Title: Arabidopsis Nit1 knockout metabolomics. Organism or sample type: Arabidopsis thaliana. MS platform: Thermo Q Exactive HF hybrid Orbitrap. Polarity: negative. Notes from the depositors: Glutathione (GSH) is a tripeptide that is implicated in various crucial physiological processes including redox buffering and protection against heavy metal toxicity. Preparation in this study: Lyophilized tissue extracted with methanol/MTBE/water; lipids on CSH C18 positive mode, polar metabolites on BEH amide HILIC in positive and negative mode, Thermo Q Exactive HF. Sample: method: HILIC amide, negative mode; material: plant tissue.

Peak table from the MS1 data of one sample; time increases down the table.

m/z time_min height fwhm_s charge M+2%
117.0182 4.74 1.1e6 8 - -
76.9855 4.74 9.8e5 2 - -
96.9588 4.74 5.7e5 3 - -
347.0984 4.74 4.2e5 4 - -
351.8619 4.74 4.1e5 2 - -
133.0131 4.74 3.6e5 12 - -
301.0929 4.74 3.4e5 3 - -
222.0769 4.74 3.4e5 5 - -
104.0058 4.74 3.4e5 7 - -
414.1045 4.74 2.2e5 3 - -
220.0612 4.75 3.7e5 2 - -
294.9585 4.75 3.1e5 4 - -
503.1959 4.75 2.5e5 6 - -
91.0024 4.75 2.0e6 4 - -
75.9891 4.76 2.5e5 5 - -
101.0232 4.77 1.9e6 3 - -
243.0622 4.78 2.6e6 5 1 -
231.0097 4.78 1.7e6 4 1 36
119.0338 4.78 1.5e6 5 - -
258.0291 4.78 1.5e6 4 - -
289.0679 4.78 1.2e6 5 1 -
96.9589 4.78 1.2e6 3 - -
119.0271 4.78 8.1e5 4 - -
319.8984 4.78 4.6e5 4 - -
119.0298 4.78 4.1e5 4 - -
306.0580 4.78 4.0e5 6 - -
165.0397 4.78 3.8e5 3 - -
113.9902 4.78 3.2e5 8 - -
480.1018 4.78 3.1e5 4 - -
556.0663 4.78 2.7e5 2 - -
161.0447 4.78 2.6e5 8 - -
486.1407 4.78 2.5e5 4 - -
321.8953 4.78 2.9e5 4 - -
263.0213 4.78 2.5e5 3 - -
134.0461 4.79 3.9e5 4 - -
175.0064 4.79 3.0e5 7 - -
312.0952 4.80 2.2e6 6 1 -
91.0025 4.80 1.8e6 2 - -
197.0563 4.80 3.6e5 5 - -
226.9353 4.80 2.8e5 9 - -
179.0554 4.80 2.6e5 11 - -
502.2660 4.80 2.6e5 4 - -
100.0028 4.81 2.5e6 3 - -
227.0560 4.81 2.5e5 7 - -
156.9956 4.81 2.4e5 6 - -
134.0461 4.81 3.1e5 2 - -
71.0125 4.82 3.3e6 4 - -
72.9918 4.82 1.8e6 3 - -
370.1872 4.82 7.6e5 3 1 -
272.0263 4.82 3.0e5 8 - -
379.1249 4.83 1.8e6 4 1 -
121.0283 4.83 1.1e6 2 - -
400.0971 4.83 5.0e5 4 1 -
395.0986 4.83 3.8e5 4 - -
146.9649 4.83 3.3e5 7 - -
381.0830 4.83 3.0e5 9 - -
587.1545 4.83 2.8e5 7 - -
187.8604 4.83 7.0e5 9 - -
253.9391 4.83 2.4e5 5 - -
100.0028 4.84 2.2e6 6 - -
190.0504 4.85 1.8e6 4 1 -
132.8668 4.85 1.3e6 6 - -
197.8074 4.85 1.1e6 2 - -
385.1507 4.85 9.2e5 4 1 -
195.8103 4.85 9.0e5 2 - -
134.8639 4.85 7.8e5 6 - -
162.8382 4.85 7.8e5 4 - -
160.8411 4.85 7.7e5 9 - -
351.8615 4.85 6.9e5 3 - -
353.8586 4.85 6.0e5 4 - -
199.8045 4.85 5.9e5 2 - -
214.8796 4.85 5.0e5 7 - -
189.8574 4.85 4.7e5 8 - -
315.8846 4.85 4.7e5 7 - -
161.0810 4.85 3.7e5 18 - -
317.8816 4.85 3.5e5 3 - -
136.8620 4.85 3.4e5 7 - -
353.1088 4.85 2.8e5 5 - -
71.0126 4.86 2.3e6 3 - -
89.0231 4.86 8.1e5 2 - -
614.1736 4.87 4.6e5 6 1 -
74.9897 4.88 1.7e6 5 - -
130.0498 4.88 2.4e5 5 - -
311.1350 4.89 6.5e5 6 1 -
112.9869 4.91 3.8e6 2 - -
551.1778 4.91 2.3e6 5 1 8
429.0677 4.91 1.8e6 4 1 -
115.0025 4.91 1.7e6 9 - -
456.2244 4.91 5.6e5 3 1 -
387.0759 4.91 3.0e5 4 1 -
389.1245 4.91 2.3e5 7 - -
640.1531 4.92 1.6e6 4 1 7
100.9324 4.92 6.3e5 6 - -
352.1040 4.92 5.2e5 9 - -
613.1339 4.92 4.3e5 4 1 43
751.1743 4.92 2.5e5 5 1 -
71.0125 4.94 2.7e6 4 - -
239.0771 4.94 7.5e5 5 1 -
623.1628 4.94 6.2e5 4 1 -
767.1695 4.94 6.0e5 4 1 -
